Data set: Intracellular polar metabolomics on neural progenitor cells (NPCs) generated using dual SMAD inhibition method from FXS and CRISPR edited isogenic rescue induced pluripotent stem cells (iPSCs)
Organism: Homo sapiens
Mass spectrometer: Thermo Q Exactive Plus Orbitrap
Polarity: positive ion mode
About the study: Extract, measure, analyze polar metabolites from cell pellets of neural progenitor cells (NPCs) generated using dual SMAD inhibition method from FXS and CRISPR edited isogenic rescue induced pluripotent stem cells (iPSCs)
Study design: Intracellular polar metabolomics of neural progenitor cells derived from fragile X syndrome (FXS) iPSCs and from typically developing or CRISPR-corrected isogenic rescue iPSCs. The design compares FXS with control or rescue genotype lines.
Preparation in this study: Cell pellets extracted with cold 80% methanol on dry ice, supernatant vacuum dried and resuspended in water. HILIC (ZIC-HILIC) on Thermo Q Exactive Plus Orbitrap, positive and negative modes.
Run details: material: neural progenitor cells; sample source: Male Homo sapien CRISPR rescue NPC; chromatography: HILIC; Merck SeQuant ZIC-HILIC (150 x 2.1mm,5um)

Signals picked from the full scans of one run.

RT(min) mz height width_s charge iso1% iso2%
8.79 367.139 5.2e7 13 1 10 2
8.79 395.161 2.0e6 14 - - -
8.81 84.045 8.3e6 6 - - -
8.81 427.106 7.7e6 13 1 16 2
8.81 550.205 1.5e6 10 1 21 -
8.84 134.045 2.3e6 11 - - -
8.84 389.121 1.3e6 14 1 9 -
8.84 184.087 8.4e5 14 - - -
8.86 123.040 2.6e6 20 - - -
8.88 86.097 8.1e6 11 1 6 -
8.98 86.097 8.3e6 11 1 6 -
9.00 104.107 1.2e7 18 1 5 -
9.00 88.076 1.0e7 13 - - -
9.05 428.036 1.1e6 13 1 17 -
9.05 489.114 9.0e5 11 1 15 -
9.07 212.043 1.4e6 10 - - -
9.10 245.113 1.0e6 11 - - -
9.12 114.066 4.8e6 10 1 4 -
9.12 204.086 2.9e6 13 1 9 -
9.12 608.088 2.5e6 13 1 19 7
9.12 138.055 1.8e6 14 1 8 -
9.12 144.065 1.4e6 21 - - -
9.14 74.097 6.4e6 29 - - -
9.22 88.076 1.1e7 6 1 4 -
9.22 122.081 6.4e6 30 - - -
9.22 123.040 2.9e6 31 1 13 -
9.24 140.118 2.2e6 17 1 8 -
9.26 118.086 1.4e7 27 - - -
9.26 88.076 1.1e7 4 1 5 -
9.26 105.103 1.0e7 7 - - -
9.26 138.103 1.6e6 21 - - -
9.26 127.087 7.3e5 20 - - -
9.29 104.119 1.8e6 11 1 5 -
9.31 105.103 1.1e7 10 - - -
9.36 124.087 1.6e6 133 - - -
9.38 74.097 6.2e6 9 - - -
9.41 283.045 2.1e6 10 - - -
9.43 142.026 1.6e7 13 1 2 1
9.45 113.108 5.5e6 24 - - -
9.45 145.133 1.5e6 6 - - -
9.45 96.045 1.4e6 24 - - -
9.50 123.055 6.7e6 114 - - -
9.50 144.065 1.2e6 11 - - -
9.53 114.091 7.7e5 9 - - -
9.55 203.006 9.2e5 34 - - -
9.60 168.069 7.1e5 44 - - -
9.67 144.065 1.2e6 19 - - -
9.74 131.118 7.8e6 19 1 7 -
9.74 114.092 3.1e6 17 1 7 -
9.74 324.059 8.9e5 11 1 12 -
9.74 447.067 8.8e5 11 1 12 -
9.76 126.055 3.9e6 139 - - -
9.79 104.107 2.0e7 4 - - -
9.79 113.108 4.4e6 81 - - -
9.88 104.107 3.4e7 19 1 0 -
9.88 105.111 1.9e6 20 1 4 -
9.95 405.009 1.7e6 14 1 10 -
9.98 627.948 7.6e5 14 1 27 18
10.00 508.003 1.4e7 14 1 12 4
10.00 529.972 6.5e6 13 1 26 15
10.00 570.998 2.3e6 13 1 25 16
10.02 366.096 1.5e7 11 1 12 4
10.05 136.062 3.9e7 33 1 5 -
10.12 265.111 2.7e6 34 1 12 -
10.12 706.225 1.9e6 17 - - -
10.12 706.511 9.1e5 16 - - -
10.14 144.065 1.2e6 21 - - -
10.17 118.086 1.5e7 204 - - -
10.17 617.947 2.5e6 19 - - -
10.17 617.822 1.9e6 19 2 57 -
10.17 706.081 1.8e6 19 - - -
10.17 618.198 1.5e6 19 - - -
10.17 122.071 1.2e6 33 - - -
10.19 618.073 2.2e6 17 - - -
10.19 706.368 1.5e6 14 - - -
10.19 705.939 1.4e6 19 - - -
10.19 618.449 7.3e5 16 - - -
10.21 165.102 3.4e6 37 1 10 -
10.21 164.118 1.9e6 36 1 10 -
10.21 72.081 7.6e5 23 - - -
10.24 305.098 6.1e6 11 1 13 2
10.24 350.155 4.0e6 11 1 14 2
10.24 148.060 3.0e6 11 1 5 -
10.24 90.092 1.4e6 23 - - -
10.24 96.045 9.4e5 217 - - -
10.24 182.129 8.8e5 37 1 13 -
10.33 144.065 1.1e6 37 - - -
10.36 74.097 7.0e6 50 - - -
10.45 242.642 9.2e5 14 2 24 -
10.50 177.102 7.6e5 62 - - -
10.52 88.076 6.8e6 56 - - -
10.55 621.443 9.4e5 17 - - -
10.55 203.150 9.2e5 17 1 10 -
10.60 709.933 3.8e6 19 - - -
10.60 710.077 3.7e6 19 - - -
10.60 709.790 2.7e6 20 1 10 -
10.60 828.088 2.0e6 19 3 76 -
10.60 827.920 1.7e6 17 3 119 -
10.60 709.647 1.2e6 19 1 46 -
10.60 621.568 9.2e5 14 - - -
